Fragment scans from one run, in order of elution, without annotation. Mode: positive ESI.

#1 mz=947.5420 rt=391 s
top [> 50 %] at m/z 370.2115,129.1021,230.1494,134.0961.
high [20–50 %] at m/z 425.2387.
mid [5–20 %] at m/z 84.0812,143.1175,209.1276,212.1388,245.1643,381.2126.
low [≤ 5 %] at m/z 74.0605,747.4976,929.5309,181.1332,443.2462,244.1637,155.0805,327.1663,179.1170,407.2285,586.3286.

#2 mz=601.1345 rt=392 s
top [> 50 %] at m/z 537.1359.
high [20–50 %] at m/z 601.1340.
mid [5–20 %] at m/z 509.1072,426.1047,84.0447,510.1131.
low [≤ 5 %] at m/z 519.1249,269.0735,490.1019,538.1438,583.1221,198.0329,493.1093,492.1149.

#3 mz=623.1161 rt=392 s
top [> 50 %] at m/z 559.1177.
high [20–50 %] at m/z 623.1157.
mid [5–20 %] at m/z 532.0945.

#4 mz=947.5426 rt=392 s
top [> 50 %] at m/z 370.2114,129.1020,230.1492.
high [20–50 %] at m/z 425.2384,134.0961.
mid [5–20 %] at m/z 84.0811,212.1386,327.1673,443.2491,143.1177,604.3324,947.5445,381.2122,245.1641.
low [≤ 5 %] at m/z 181.1339,209.1286,407.2281,74.0605,586.3253,812.4537,155.0813,929.5276.

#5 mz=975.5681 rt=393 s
top [> 50 %] at m/z 471.2817,975.5589.
high [20–50 %] at m/z 241.1538,443.2851,559.1179,623.1166,762.4509,370.2125.
mid [5–20 %] at m/z 84.0812,957.5487,858.4920,697.4088,584.3226,453.2692,134.0959,241.1312,427.2588,258.1560,840.4757,462.4933,215.1179.

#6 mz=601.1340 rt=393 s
top [> 50 %] at m/z 537.1360.
high [20–50 %] at m/z 601.1341.
mid [5–20 %] at m/z 509.0968,426.1051,84.0448,510.1141.
low [≤ 5 %] at m/z 269.0735,519.1277,490.1026,583.1265,573.1402,538.1437,198.0319,493.1094,492.1124.

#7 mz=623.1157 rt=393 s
top [> 50 %] at m/z 559.1178.
high [20–50 %] at m/z 623.1166.
mid [5–20 %] at m/z 532.0938.

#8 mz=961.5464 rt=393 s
top [> 50 %] at m/z 961.5382,143.1175.
high [20–50 %] at m/z 471.2782,244.1641,748.4345,370.2115,439.2548,134.0965,457.2621.
mid [5–20 %] at m/z 943.5304,241.1288,241.1546,844.4730,826.4537,258.1543,244.1400,443.2813,112.0870,84.0811,674.0013,70.0655,98.0970.

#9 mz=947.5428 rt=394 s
top [> 50 %] at m/z 370.2115,129.1021,230.1493,134.0962.
high [20–50 %] at m/z 425.2383.
mid [5–20 %] at m/z 84.0811,212.1391,604.3320,209.1284,327.1655,443.2502,381.2128,181.1324.
low [≤ 5 %] at m/z 407.2270,279.1690,143.1176,947.5356,586.3244,812.4513,155.0813,245.1641,929.5268.

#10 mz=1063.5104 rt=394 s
top [> 50 %] at m/z 289.1609,473.2824,981.5356.
high [20–50 %] at m/z 456.2557,174.1347,272.1348,638.2900,621.2643,402.2455.
mid [5–20 %] at m/z 714.3796,1063.5183,929.4368,271.1506,244.1396,385.2187,135.0803,455.2724,428.2626,747.3721,599.3546,868.4570,199.1160.

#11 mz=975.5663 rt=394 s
top [> 50 %] at m/z 471.2820,975.5530.
high [20–50 %] at m/z 241.1544,858.4883.
mid [5–20 %] at m/z 762.4565,443.2862,957.5532,134.0962,370.2127,84.0813,453.2697,697.4081,747.3873,241.1310,840.4703,645.3740,258.1542,686.5261.
low [≤ 5 %] at m/z 584.3270,639.3987,953.5991,366.6788.

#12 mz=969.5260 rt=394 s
top [> 50 %] at m/z 969.5249.
high [20–50 %] at m/z 756.4251,951.5057.
mid [5–20 %] at m/z 852.4449,746.2100,335.9048,335.9390,709.3755,911.9620,738.4122,639.3458,110.0292.
low [≤ 5 %] at m/z 401.2375.

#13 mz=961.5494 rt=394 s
top [> 50 %] at m/z 143.1176,244.1649.
high [20–50 %] at m/z 961.5421,370.2114,439.2544,134.0960.
mid [5–20 %] at m/z 457.2675,471.2815,748.4409,943.5357,98.0966,226.1539,683.3959,84.0811,844.4698,570.3055,665.3834,241.1535,227.1360,443.2847,169.0968.
low [≤ 5 %] at m/z 244.1405.

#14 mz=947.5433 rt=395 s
top [> 50 %] at m/z 370.2115,129.1021,230.1494,134.0962.
high [20–50 %] at m/z 425.2385.
mid [5–20 %] at m/z 84.0811,212.1388,209.1278,443.2479,604.3325,929.5243,407.2280,327.1654,812.4543.
low [≤ 5 %] at m/z 381.2118,245.1650,181.1329,279.1700,947.5452,155.0808,586.3234,74.0606.

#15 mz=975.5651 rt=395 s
top [> 50 %] at m/z 471.2816,975.5566.
high [20–50 %] at m/z 241.1541,858.4841.
mid [5–20 %] at m/z 762.4523,443.2864,370.2102,84.0811,957.5449,134.0963,697.4071,427.2533,453.2705,747.3970,241.1293,584.3251,258.1542,840.4758,223.1436.
low [≤ 5 %] at m/z 112.0871,115.0862,230.1850.

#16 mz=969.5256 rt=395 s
top [> 50 %] at m/z 969.5234.
high [20–50 %] at m/z 756.4176.
mid [5–20 %] at m/z 951.5120,852.4485,738.4144,747.4193,955.6667,709.3676,639.3386,747.5456,801.6276,737.3565.
low [≤ 5 %] at m/z 74.0160,139.9829.

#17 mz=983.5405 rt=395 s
top [> 50 %] at m/z 983.5403.
high [20–50 %] at m/z 770.4435.
mid [5–20 %] at m/z 965.5294,752.4326,746.2110,335.9436,335.9104.
low [≤ 5 %] at m/z 705.3651,670.4025,682.8008,804.4549,375.2260,884.4794,723.3840,671.3706,600.1402,670.5037,756.3472,589.0509,83.0902,115.9214,90.0375.

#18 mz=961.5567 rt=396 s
top [> 50 %] at m/z 143.1176,244.1649.
high [20–50 %] at m/z 370.2116,439.2541,961.5516,134.0962.
mid [5–20 %] at m/z 457.2675,226.1543,943.5444,98.0965,395.2273,471.2826.
low [≤ 5 %] at m/z 748.4463,570.3091,844.4814,826.4716,683.3986,169.0969,341.1811,84.0811,421.2448,730.4468.

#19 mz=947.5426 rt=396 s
top [> 50 %] at m/z 370.2113,129.1021,230.1493,134.0962.
high [20–50 %] at m/z 425.2382,929.5207.
mid [5–20 %] at m/z 84.0812,744.4426,812.4496,443.2522,212.1388,209.1286,604.3282,651.3701,181.1328,327.1651.
low [≤ 5 %] at m/z 407.2297,258.1492,245.1641,586.3238,381.2127,155.0813.

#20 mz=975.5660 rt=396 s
top [> 50 %] at m/z 471.2813,975.5570.
high [20–50 %] at m/z 241.1534.
mid [5–20 %] at m/z 443.2867,858.4874,762.4511,84.0811,697.4100,370.2115,134.0960,957.5530,453.2701,427.2546,584.3254,241.1289,223.1431.
low [≤ 5 %] at m/z 258.1541,840.4807,279.1696,258.1811,747.3800,185.1281.

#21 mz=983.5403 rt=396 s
top [> 50 %] at m/z 983.5406.
high [20–50 %] at m/z 965.5255,770.4394.
mid [5–20 %] at m/z 866.4673,705.3807,752.4368.
low [≤ 5 %] at m/z 653.3563,747.4877,726.4102,822.4697,726.5275,723.3856,921.5050,716.1849,98.0967,165.1138,107.1475,112.0717.

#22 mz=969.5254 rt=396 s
top [> 50 %] at m/z 969.5231.
high [20–50 %] at m/z 951.5128.
mid [5–20 %] at m/z 756.4196,747.3658,852.4404.
low [≤ 5 %] at m/z 100.9321,97.1238.

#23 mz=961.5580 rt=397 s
top [> 50 %] at m/z 143.1176,244.1650.
high [20–50 %] at m/z 370.2117,439.2543,134.0962.
mid [5–20 %] at m/z 961.5539,457.2658,226.1544,98.0966,943.5470.
low [≤ 5 %] at m/z 395.2284,570.3118,341.1815,169.0966,683.3987,209.1280,84.0813,844.4808,748.4427,826.4674,421.2432,618.3448.

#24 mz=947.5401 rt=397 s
top [> 50 %] at m/z 370.2115,129.1020,230.1494.
high [20–50 %] at m/z 134.0961,425.2382,929.5261.
mid [5–20 %] at m/z 84.0811,947.5317,744.4465,443.2524,812.4492,212.1387,651.3669,181.1330,209.1280,258.1492,381.2125,586.3212.
low [≤ 5 %] at m/z 279.1700,604.3349,415.2545,327.1658.

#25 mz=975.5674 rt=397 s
top [> 50 %] at m/z 471.2813.
high [20–50 %] at m/z 975.5562,241.1558.
mid [5–20 %] at m/z 443.2866,762.4510,858.4911,84.0820,370.2112,957.5521,697.4094,134.0962,427.2526,453.2701,241.1303,584.3290,258.1562.
low [≤ 5 %] at m/z 223.1433,840.4838,744.4481,230.1854,679.4037,258.1827.

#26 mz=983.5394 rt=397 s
top [> 50 %] at m/z 983.5400.
high [20–50 %] at m/z 965.5315,770.4397.
mid [5–20 %] at m/z 705.3805,866.4609,752.4310,723.3877.
low [≤ 5 %] at m/z 653.3658,510.2838,747.3284,822.4749,848.4548,83.0414,205.1441,192.2261,110.9159.

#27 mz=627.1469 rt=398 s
top [> 50 %] at m/z 627.1472.
high [20–50 %] at m/z 480.0793.
mid [5–20 %] at m/z 436.0896,544.1107,397.0425.
low [≤ 5 %] at m/z 393.0465,353.0530,349.0753,263.0564,480.0095,418.0805,289.0726,131.9540.

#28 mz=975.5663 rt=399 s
top [> 50 %] at m/z 471.2814.
high [20–50 %] at m/z 975.5564,241.1560.
mid [5–20 %] at m/z 443.2866,858.4919,762.4531,84.0821,370.2119,957.5551,134.0963,241.1305,427.2540,697.4103,453.2710,584.3270,258.1566,840.4811.
low [≤ 5 %] at m/z 223.1433,744.4476,258.1826,679.4027,230.1853.

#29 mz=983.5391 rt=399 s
top [> 50 %] at m/z 983.5393.
high [20–50 %] at m/z 965.5292,770.4395.
mid [5–20 %] at m/z 866.4619,752.4294,705.3775.
low [≤ 5 %] at m/z 723.3856,653.3596,939.5074,848.4496,509.2736,510.2915,671.3690,205.7694,479.2511,281.7960,130.0865.

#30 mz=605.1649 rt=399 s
top [> 50 %] at m/z 587.1550.
high [20–50 %] at m/z 539.1517.
mid [5–20 %] at m/z 476.1235,569.1447,562.1240.
low [≤ 5 %] at m/z 420.0782,84.0448,120.0808,516.1179,559.1595,521.1434,484.1064.

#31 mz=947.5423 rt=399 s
top [> 50 %] at m/z 370.2110,129.1021,230.1492.
high [20–50 %] at m/z 134.0961,425.2385.
mid [5–20 %] at m/z 84.0812,443.2454,212.1387,929.5135,604.3355,209.1283,245.1650,746.2323,381.2095,327.1643,586.3254.
low [≤ 5 %] at m/z 279.1684,902.9003,179.1173,155.0804,573.7349,82.9111.

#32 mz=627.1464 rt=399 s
top [> 50 %] at m/z 627.1473.
mid [5–20 %] at m/z 480.0793,436.0895,544.1108,397.0423.
low [≤ 5 %] at m/z 393.0481,353.0523,349.0750,263.0565,418.0773,479.0927.

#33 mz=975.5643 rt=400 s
top [> 50 %] at m/z 471.2815.
high [20–50 %] at m/z 975.5554,241.1564,443.2863.
mid [5–20 %] at m/z 762.4516,858.4906,84.0823,134.0962,370.2109,957.5530,241.1309,697.4100,453.2706,427.2524,584.3279,258.1567,840.4794.
low [≤ 5 %] at m/z 744.4406,223.1456,679.3986,258.1828,230.1850.

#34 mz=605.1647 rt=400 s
top [> 50 %] at m/z 587.1550.
high [20–50 %] at m/z 539.1517.
mid [5–20 %] at m/z 476.1233,569.1445,562.1243.
low [≤ 5 %] at m/z 420.0765,84.0447,120.0807,559.1605,428.1213,484.1086,605.1621,516.1209,374.0764.

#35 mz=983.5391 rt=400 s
top [> 50 %] at m/z 983.5395.
high [20–50 %] at m/z 965.5259,770.4417.
mid [5–20 %] at m/z 866.4622,705.3785,653.3593.
low [≤ 5 %] at m/z 752.4334,747.4074,723.3905,547.4047,935.5519,567.6570,99.9100,214.8391,86.9818,146.1060,176.8304.

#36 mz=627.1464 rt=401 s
top [> 50 %] at m/z 627.1470.
mid [5–20 %] at m/z 480.0794,436.0893,544.1102,397.0422.
low [≤ 5 %] at m/z 393.0464,349.0734,263.0560,418.0801,353.0525,81.0403,394.3738,191.8094,99.9269.

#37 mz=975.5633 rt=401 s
top [> 50 %] at m/z 471.2816,975.5560.
high [20–50 %] at m/z 241.1562,443.2867,762.4501.
mid [5–20 %] at m/z 858.4898,84.0821,370.2115,241.1306,957.5538,134.0962,453.2696,697.4104,584.3270,427.2544,258.1571,840.4789,744.4449,223.1430.
low [≤ 5 %] at m/z 645.3702,679.3989,258.1828.

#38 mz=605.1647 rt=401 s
top [> 50 %] at m/z 587.1552.
high [20–50 %] at m/z 539.1533.
mid [5–20 %] at m/z 476.1241,569.1447,562.1256,587.2501.
low [≤ 5 %] at m/z 59.0498,120.0806,84.0446,397.9380,129.9221,103.0750,62.9901.

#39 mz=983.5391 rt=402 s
top [> 50 %] at m/z 983.5400.
high [20–50 %] at m/z 965.5260,770.4407.
mid [5–20 %] at m/z 866.4548,705.3765.
low [≤ 5 %] at m/z 687.3773,848.4412,752.4132,670.4799,191.0559,168.9379,189.2280,82.9025.

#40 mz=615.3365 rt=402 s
top [> 50 %] at m/z 375.1903,163.1113,135.0801,213.0865.
high [20–50 %] at m/z 107.0856,135.1168,173.0916,347.1960,246.1481.
mid [5–20 %] at m/z 237.1621,265.1583,218.1528,292.1543,138.0546,127.0864,161.0955,130.0500,91.0543,195.0760,375.1420.
low [≤ 5 %] at m/z 615.3377,239.0664.

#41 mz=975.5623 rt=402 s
top [> 50 %] at m/z 471.2815,975.5549.
high [20–50 %] at m/z 241.1562,762.4501,443.2875.
mid [5–20 %] at m/z 858.4888,241.1308,697.4080,84.0822,370.2116,957.5488,134.0962,427.2536,258.1567,584.3282,453.2706,679.4006.
low [≤ 5 %] at m/z 258.1832,840.4807,744.4479,645.3801,223.1427.

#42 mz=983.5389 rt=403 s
top [> 50 %] at m/z 983.5408.
high [20–50 %] at m/z 770.4433.
mid [5–20 %] at m/z 965.5284,747.4484,752.4240,866.4538.
low [≤ 5 %] at m/z 437.1744,600.4308.

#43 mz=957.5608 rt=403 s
top [> 50 %] at m/z 453.2699.
mid [5–20 %] at m/z 957.5515,240.1708,425.2753,84.0811,840.4781,134.0957,747.4418.
low [≤ 5 %] at m/z 679.3973,435.2600,471.2775,702.3394,837.8618,112.0875.

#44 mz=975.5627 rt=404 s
top [> 50 %] at m/z 471.2816,975.5548.
high [20–50 %] at m/z 241.1565,762.4503.
mid [5–20 %] at m/z 443.2866,858.4908,370.2118,84.0823,241.1310,697.4097,957.5496,584.3277,258.1572,427.2534,134.0962,453.2709,840.4821.
low [≤ 5 %] at m/z 223.1435,679.3995,744.4455,645.3823,230.1883.

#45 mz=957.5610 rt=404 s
top [> 50 %] at m/z 453.2700.
mid [5–20 %] at m/z 240.1699,425.2750,84.0811,435.2587,840.4920,134.0961,679.4017,566.3163.
low [≤ 5 %] at m/z 744.4430,661.3924,939.5546,747.4918,297.1473,241.1532,387.4455,258.1807,292.7334,197.9341.

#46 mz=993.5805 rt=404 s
top [> 50 %] at m/z 471.2809,975.5618.
high [20–50 %] at m/z 241.1543,858.4877.
mid [5–20 %] at m/z 762.4577,84.0812,443.2854,134.0959,697.4086,370.2119,584.3288,453.2728,427.2502,241.1304,747.5776,957.5466,840.4777,214.1081.
low [≤ 5 %] at m/z 379.1212,845.4624,645.3976,339.9033.

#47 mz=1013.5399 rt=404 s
top [> 50 %] at m/z 1013.5366.
mid [5–20 %] at m/z 952.4981,800.4277,951.4696.
low [≤ 5 %] at m/z 995.5346,746.1396,615.0310,1006.8731,549.2498,770.9794,739.3890,128.0476,643.4314,173.8936,182.0248,247.9428,224.8193,183.2261.

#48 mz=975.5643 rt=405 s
top [> 50 %] at m/z 471.2815,975.5573.
high [20–50 %] at m/z 241.1558,858.4890,443.2864.
mid [5–20 %] at m/z 762.4514,370.2117,84.0811,697.4092,134.0962,453.2701,957.5518,584.3271,241.1302,427.2536,258.1561,223.1432.
low [≤ 5 %] at m/z 840.4799,744.4418,679.4050,258.1824,645.3790.

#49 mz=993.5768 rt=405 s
top [> 50 %] at m/z 471.2809,975.5571.
high [20–50 %] at m/z 241.1540,443.2870,762.4503.
mid [5–20 %] at m/z 858.4839,84.0810,697.4163,370.2114,453.2683,840.4843,584.3260,747.3955,957.5582,134.0962,427.2550,241.1305,185.1286,371.2258.
low [≤ 5 %] at m/z 697.5236,176.8062,223.1436.

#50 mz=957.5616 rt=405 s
top [> 50 %] at m/z 453.2709.
high [20–50 %] at m/z 240.1701.
mid [5–20 %] at m/z 957.5502,425.2759,435.2596,84.0811,840.4852,679.3923.
low [≤ 5 %] at m/z 939.5464,370.2097,747.3450,240.1472,566.3103,297.1430,134.0960,407.2679,151.1229,112.0874,264.9912,198.1229,169.0452,97.9682.

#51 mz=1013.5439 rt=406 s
top [> 50 %] at m/z 1013.5444.
high [20–50 %] at m/z 952.4980.
mid [5–20 %] at m/z 800.4261,393.1996,995.5151.
low [≤ 5 %] at m/z 747.3499,739.3997,998.2455,554.0667,580.9844,799.5739,415.7108,642.4888,432.4575,636.8409,159.1351,502.1855,147.1397,131.0818,72.8981.

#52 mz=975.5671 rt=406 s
top [> 50 %] at m/z 471.2809.
high [20–50 %] at m/z 975.5584,241.1534,443.2857.
mid [5–20 %] at m/z 858.4923,762.4517,697.4114,84.0811,370.2122,134.0962,584.3259,453.2711,957.5557,427.2536,241.1295,223.1431,258.1545,840.4822.
low [≤ 5 %] at m/z 645.3854,679.3972,258.1821,185.1285.

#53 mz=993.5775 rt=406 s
top [> 50 %] at m/z 471.2811,975.5569.
high [20–50 %] at m/z 762.4525,241.1539,858.5032.
mid [5–20 %] at m/z 443.2878,84.0812,584.3261,370.2123,134.0963,697.4101,258.1550,453.2685,957.5536,747.4727,241.1304,427.2560.
low [≤ 5 %] at m/z 645.3876,230.1862,258.1814,343.3930,786.2917.

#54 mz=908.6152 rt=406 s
top [> 50 %] at m/z 399.2592,397.2801,284.1959.
high [20–50 %] at m/z 510.3635,268.1645,298.2118,369.2852.
mid [5–20 %] at m/z 86.0967,213.1590,155.0812,411.2939,482.3692,245.1850,664.4346,512.3438,185.1644,240.1704,185.1283,326.2425,777.5168,465.3434.
low [≤ 5 %] at m/z 352.2588.

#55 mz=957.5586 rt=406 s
top [> 50 %] at m/z 453.2713.
high [20–50 %] at m/z 957.5446,240.1694,84.0811.
mid [5–20 %] at m/z 425.2774,679.3967,840.4733,134.0960,297.1433,435.2583,370.2131,240.1461.
low [≤ 5 %] at m/z 151.1228,939.5396,566.3181,746.1490,688.0680,627.3865,82.9059,425.3261,198.1246,98.9028.

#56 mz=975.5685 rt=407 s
top [> 50 %] at m/z 471.2810,975.5572.
high [20–50 %] at m/z 241.1552,443.2859,858.4904.
mid [5–20 %] at m/z 762.4521,697.4106,84.0811,370.2117,134.0962,453.2693,427.2538,584.3271,241.1296,957.5574,258.1548,840.4806,223.1428.
low [≤ 5 %] at m/z 645.3895,679.4031,258.1823,484.3150.

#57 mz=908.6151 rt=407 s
top [> 50 %] at m/z 399.2592,397.2798,284.1960.
high [20–50 %] at m/z 268.1649,510.3643,369.2860,298.2115.
mid [5–20 %] at m/z 213.1595,155.0810,86.0968,411.2946,482.3682,245.1848,185.1642,512.3419,240.1698,326.2418.
low [≤ 5 %] at m/z 253.1898,664.4342,185.1276,70.0657,284.2275.

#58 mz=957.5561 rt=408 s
top [> 50 %] at m/z 453.2716.
high [20–50 %] at m/z 957.5478,240.1699.
mid [5–20 %] at m/z 84.0810,425.2773,679.3937,939.5367,840.4689,297.1443,370.2100,744.4352,134.0960.
low [≤ 5 %] at m/z 435.2586,240.1462,566.3139,335.9372,70.0656,949.4215,746.1990,651.3853,549.3287,955.1130.

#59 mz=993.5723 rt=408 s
top [> 50 %] at m/z 975.5526,471.2819.
high [20–50 %] at m/z 762.4486,241.1539,858.4846.
mid [5–20 %] at m/z 134.0959,697.4116,370.2108,443.2813,584.3274,747.4748,241.1310,258.1553,957.5424,84.0811,747.3562,427.2537,453.2678,840.4718,605.6881,734.6443.
low [≤ 5 %] at m/z 538.9666.

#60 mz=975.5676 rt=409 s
top [> 50 %] at m/z 471.2814.
high [20–50 %] at m/z 241.1541,762.4494,443.2863.
mid [5–20 %] at m/z 858.4893,370.2115,134.0963,84.0812,697.4091,241.1288,453.2698,584.3273,427.2529,258.1544,957.5563,840.4796,223.1431,645.3818.
low [≤ 5 %] at m/z 744.4517,279.1701,258.1814,679.3967.

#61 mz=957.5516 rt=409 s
top [> 50 %] at m/z 453.2723,957.5438.
high [20–50 %] at m/z 240.1702.
mid [5–20 %] at m/z 84.0810,425.2733,840.4707,939.5257,744.4412,297.1437,134.0963,370.2112,240.1451,679.3901,566.3157.
low [≤ 5 %] at m/z 115.0864,70.0655,822.4764,112.0870,198.1222,223.1187,214.1071,279.1336.

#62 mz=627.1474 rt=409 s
top [> 50 %] at m/z 627.1475.
high [20–50 %] at m/z 436.0896.
mid [5–20 %] at m/z 480.0800,544.1091,397.0430,393.0488.
low [≤ 5 %] at m/z 86.0969,353.0522,453.3114,52.0620,263.0585.

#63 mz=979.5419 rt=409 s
top [> 50 %] at m/z 979.5384.
high [20–50 %] at m/z 961.5261.
mid [5–20 %] at m/z 766.4371,702.5536,701.3741,746.3304,868.1254,719.3950,82.8998,143.1187,115.1311.

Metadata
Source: Microcystis aeruginosa
Mass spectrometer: Orbitrap Fusion
Material: cyanobacterial culture
Strain: PCC7806
Data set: Microcystis cobalamin chemotyping
Accession: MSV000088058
